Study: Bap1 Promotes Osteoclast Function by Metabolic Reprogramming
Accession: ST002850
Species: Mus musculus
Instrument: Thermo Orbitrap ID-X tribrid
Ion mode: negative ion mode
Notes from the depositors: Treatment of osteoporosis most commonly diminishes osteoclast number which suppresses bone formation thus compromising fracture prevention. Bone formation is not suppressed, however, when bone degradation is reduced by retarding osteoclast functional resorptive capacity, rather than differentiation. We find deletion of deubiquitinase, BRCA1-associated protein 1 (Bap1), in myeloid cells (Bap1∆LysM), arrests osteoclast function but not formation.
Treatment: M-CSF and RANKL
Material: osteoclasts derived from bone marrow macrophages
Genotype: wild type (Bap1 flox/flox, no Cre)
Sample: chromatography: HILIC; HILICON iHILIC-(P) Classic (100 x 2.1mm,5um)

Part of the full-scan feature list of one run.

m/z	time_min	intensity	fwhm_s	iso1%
94.981	12.34	1.9e5	21	-
156.946	12.38	1.9e5	17	-
91.022	12.44	1.4e5	14	-
94.981	12.51	1.9e5	8	-
100.986	12.51	8.9e4	66	-
174.957	12.60	3.1e5	25	-
156.946	12.60	2.1e5	14	-
94.981	12.60	1.9e5	10	-
91.022	12.60	1.4e5	15	-
255.233	12.60	1.4e5	17	-
156.946	12.76	2.2e5	10	-
94.981	12.86	1.8e5	6	-
174.957	12.96	3.3e5	12	-
156.946	12.99	2.3e5	17	-
94.981	12.99	1.8e5	13	-
91.022	13.02	1.4e5	39	-
255.233	13.02	1.4e5	25	-
196.939	13.02	4.6e4	62	-
156.946	13.18	2.2e5	8	-
94.981	13.24	1.7e5	13	-
156.946	13.31	2.1e5	8	-
174.957	13.37	3.1e5	27	-
94.981	13.40	1.7e5	8	-
91.022	13.40	1.4e5	12	-
255.233	13.40	1.4e5	19	-
91.022	13.72	1.4e5	50	-
94.981	13.76	1.7e5	10	-
255.233	13.76	1.4e5	19	-
174.957	13.79	3.3e5	12	-
156.946	13.82	2.3e5	10	-
174.957	13.92	3.4e5	29	-
156.946	13.92	2.4e5	14	-
255.233	13.92	1.3e5	14	-
196.939	13.92	4.6e4	48	-
91.022	14.11	1.3e5	14	-
156.946	14.24	2.3e5	29	-
196.939	14.24	4.1e4	20	-
174.957	14.47	3.0e5	20	-
112.986	14.47	3.9e4	27	-
94.981	14.57	1.5e5	20	-
255.233	14.70	1.2e5	18	-
174.957	15.18	2.6e5	19	-
94.981	15.25	1.5e5	10	-
255.233	15.38	1.3e5	37	-
94.981	15.54	1.4e5	12	-
83.025	15.54	3.8e4	13	-
91.022	15.57	1.4e5	10	-
174.957	15.63	2.6e5	27	-
156.946	15.63	1.9e5	27	-
174.957	15.79	2.4e5	8	-
156.946	15.79	1.7e5	8	-
94.981	15.89	1.6e5	8	-
